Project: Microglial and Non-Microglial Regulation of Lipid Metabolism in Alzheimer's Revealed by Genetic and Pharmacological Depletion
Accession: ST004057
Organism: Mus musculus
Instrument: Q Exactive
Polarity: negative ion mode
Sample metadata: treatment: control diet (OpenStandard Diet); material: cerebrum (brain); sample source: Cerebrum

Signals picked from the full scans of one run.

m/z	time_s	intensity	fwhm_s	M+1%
861.591	10	1.7e4	7	-
926.424	12	6.8e4	3	-
950.920	12	6.4e4	3	-
966.915	12	4.2e4	5	-
901.425	12	3.4e4	3	-
578.889	12	2.7e4	3	-
843.932	12	2.0e4	3	-
943.537	12	1.5e4	3	-
957.921	13	2.8e4	5	-
887.844	13	1.4e4	3	-
892.641	13	1.4e4	5	-
659.446	14	1.4e4	5	-
805.470	15	1.8e4	3	-
834.566	15	1.8e4	6	-
791.936	15	3.5e4	4	-
729.560	15	1.3e4	3	-
818.580	18	1.9e4	9	-
611.093	18	6.9e4	12	-
734.939	18	5.5e4	2	-
976.420	18	4.1e4	7	-
751.503	18	3.2e4	7	-
996.971	18	2.4e4	15	-
674.943	18	1.7e4	2	-
726.499	19	3.9e4	7	-
633.323	19	3.0e4	14	-
943.800	19	2.9e4	7	-
876.620	19	2.9e4	6	-
938.830	19	2.9e4	4	-
807.547	19	2.6e4	22	-
874.927	19	2.5e4	6	-
593.249	19	2.3e4	12	-
667.321	19	2.1e4	12	-
786.936	19	1.9e4	4	-
723.454	19	1.5e4	3	-
891.921	20	7.1e4	6	-
676.440	20	5.9e4	5	-
909.423	20	5.0e4	7	-
658.947	20	4.4e4	6	-
700.525	20	4.2e4	6	-
866.502	20	4.0e4	6	-
609.286	20	3.4e4	6	-
618.446	20	3.1e4	6	-
585.451	20	3.1e4	6	-
892.423	20	2.7e4	6	-
643.552	20	2.6e4	6	-
805.470	20	2.6e4	13	-
651.947	20	2.6e4	5	-
832.604	20	2.5e4	11	-
624.952	20	2.4e4	7	-
818.485	20	2.0e4	12	-
611.435	20	1.9e4	9	-
721.519	20	1.8e4	8	-
959.783	20	1.7e4	4	-
575.372	20	1.6e4	3	-
893.619	20	1.6e4	4	-
593.448	20	7.1e4	6	-
575.945	20	6.3e4	5	-
736.483	20	5.0e4	9	-
822.576	20	5.0e4	7	-
761.993	20	4.7e4	4	43
783.930	20	4.7e4	5	-
600.510	20	4.5e4	7	-
841.925	20	4.5e4	6	-
620.416	20	4.1e4	6	-
557.380	20	3.8e4	7	-
735.476	20	3.7e4	5	81
621.353	20	3.7e4	6	-
634.335	20	3.6e4	7	-
747.977	20	3.6e4	5	129
800.541	20	3.2e4	4	-
725.489	20	2.9e4	14	-
772.985	20	2.8e4	5	-
957.921	20	2.2e4	7	-
822.540	20	1.8e4	5	-
888.555	21	7.0e4	7	-
862.605	21	6.4e4	7	51
806.544	21	6.2e4	11	-
825.545	21	5.5e4	6	-
722.450	21	5.1e4	4	-
741.940	21	4.6e4	5	-
728.008	21	3.4e4	5	-
749.530	21	3.2e4	7	-
588.301	21	3.1e4	7	-
774.526	21	2.9e4	5	-
821.514	21	2.9e4	12	-
650.401	21	2.7e4	6	-
758.531	21	2.7e4	7	-
841.499	21	2.6e4	6	-
583.404	21	2.2e4	12	-
830.588	21	2.2e4	5	-
730.544	21	2.1e4	6	-
836.574	21	2.0e4	5	-
835.486	21	1.9e4	4	-
579.409	21	1.8e4	5	-
746.484	21	1.8e4	5	-
913.578	21	1.6e4	4	-
749.993	21	6.1e4	7	72
933.920	21	4.9e4	6	-
737.993	21	4.7e4	5	-
749.407	21	4.1e4	8	-
824.934	21	3.8e4	6	-
601.320	21	3.4e4	6	-
958.789	21	3.0e4	4	-
966.915	21	2.9e4	7	-
768.437	21	2.8e4	4	-
712.368	21	2.8e4	9	-
688.390	21	2.4e4	8	-
713.993	21	2.2e4	5	-
723.977	21	2.0e4	5	-
758.386	21	1.8e4	5	-
862.555	21	1.8e4	8	-
812.533	22	3.7e4	12	-
760.985	22	3.3e4	12	-
701.439	22	2.6e4	6	-
825.452	22	2.5e4	6	-
553.185	22	1.7e4	4	-
876.584	22	2.1e4	4	-
743.455	22	1.5e4	6	-
740.939	23	2.3e4	12	-
774.495	23	1.5e4	7	-
817.576	25	7.1e4	5	-
750.497	25	6.9e4	5	-
780.516	25	5.4e4	12	-
778.557	25	4.9e4	7	-
720.400	25	3.6e4	12	-
834.484	25	2.8e4	16	-
782.495	25	2.5e4	18	-
924.922	25	2.4e4	7	-
691.372	25	2.2e4	15	-
830.589	25	2.1e4	7	-
567.409	25	2.1e4	10	-
635.447	25	2.0e4	5	-
797.546	25	1.9e4	8	-
712.437	25	1.6e4	7	-
967.813	25	1.6e4	9	-
860.542	25	1.5e4	6	-
768.543	25	1.3e4	8	-
754.572	26	2.5e4	5	-
742.382	26	2.3e4	5	-
713.993	26	2.3e4	2	-
651.946	26	2.3e4	4	-
845.644	26	2.2e4	5	-
604.324	26	2.2e4	8	-
590.949	26	2.0e4	9	-
630.264	26	1.9e4	8	-
802.512	26	1.9e4	11	-
729.541	26	1.8e4	3	-
674.374	26	1.4e4	9	-
621.122	27	2.7e4	18	-
787.393	27	1.8e4	12	-
907.924	27	1.8e4	4	-
801.431	27	1.7e4	4	-
780.526	27	1.7e4	4	-
835.486	27	1.7e4	3	-
834.567	27	1.6e4	9	-
571.288	27	1.5e4	9	-
673.551	27	1.3e4	5	-
776.434	27	6.2e4	3	-
724.483	27	4.7e4	4	-
768.436	27	2.5e4	3	-
796.444	27	1.6e4	9	-
892.642	27	1.5e4	5	-
861.638	27	1.2e4	5	-
700.498	28	1.8e4	8	-
724.497	28	1.8e4	13	-
795.514	28	1.7e4	7	-
750.410	28	1.6e4	7	-
812.539	28	4.4e4	14	-
685.487	28	2.7e4	10	-
967.921	28	1.8e4	4	-
868.430	28	1.4e4	4	-
870.619	28	1.0e4	3	-
779.575	29	1.7e4	6	-
916.919	29	1.5e4	6	-
564.341	29	1.2e4	3	-
824.572	29	1.1e4	5	-
934.421	30	1.2e4	4	-
818.433	33	1.5e4	4	-
760.484	33	4.9e4	3	-
741.940	33	4.2e4	10	-
613.090	33	2.5e4	3	-
784.483	33	2.5e4	14	84
917.485	33	2.5e4	25	-
743.540	33	2.0e4	3	-
773.551	33	1.7e4	6	-
768.437	33	1.6e4	4	-
820.560	33	1.5e4	4	-
907.530	33	1.4e4	3	-
644.364	35	1.4e4	10	-
561.216	35	1.4e4	5	-
583.404	35	1.3e4	6	-
683.499	35	1.2e4	5	-
859.470	36	2.2e4	14	-
738.500	37	7.2e4	7	67
632.327	37	4.3e4	8	-
742.536	37	4.2e4	10	-
585.325	37	4.1e4	8	-
673.392	37	3.3e4	10	-
844.604	37	2.8e4	10	-
730.545	37	2.2e4	13	-
